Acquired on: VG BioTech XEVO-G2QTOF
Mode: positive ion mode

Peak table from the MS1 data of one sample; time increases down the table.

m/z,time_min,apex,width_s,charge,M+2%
633.420,11.71,1.8e2,14,1,-
369.208,11.71,1.6e2,7,-,-
284.334,11.71,1.5e2,2,-,-
235.137,11.71,1.5e2,24,-,-
525.226,11.72,4.2e2,15,1,-
565.139,11.72,3.3e2,7,-,-
800.481,11.72,2.4e2,6,-,-
242.286,11.72,2.3e2,8,-,-
109.022,11.72,2.2e2,13,-,-
399.193,11.72,2.1e2,8,-,-
143.122,11.72,1.8e2,13,-,-
247.114,11.72,1.8e2,10,-,-
86.079,11.72,1.8e2,8,-,-
353.216,11.72,1.6e2,7,-,-
385.195,11.72,1.2e2,5,-,-
354.416,11.76,3.0e2,8,-,-
607.282,11.76,2.7e2,21,-,-
299.200,11.76,1.9e2,14,-,-
413.174,11.76,1.9e2,20,-,-
391.280,11.76,1.5e2,9,-,-
409.164,11.76,1.5e2,5,-,-
130.159,11.77,4.0e2,17,-,-
607.301,11.77,3.6e2,12,-,-
565.148,11.77,3.4e2,9,-,-
351.200,11.77,2.9e2,22,-,-
457.332,11.77,2.5e2,6,-,-
353.209,11.77,1.6e2,13,-,-
139.987,11.77,1.3e2,9,-,-
112.019,11.77,1.2e2,7,-,-
419.314,11.78,4.8e2,7,1,-
170.096,11.78,3.4e2,5,-,-
363.156,11.78,1.9e2,8,-,-
122.925,11.78,1.8e2,6,-,-
347.187,11.78,1.7e2,9,-,-
115.089,11.78,1.3e2,5,-,-
335.197,11.80,4.2e2,15,-,-
182.192,11.80,2.6e2,9,-,-
231.099,11.80,2.5e2,14,-,-
158.115,11.80,1.5e2,5,-,-
254.153,11.81,3.3e2,5,-,-
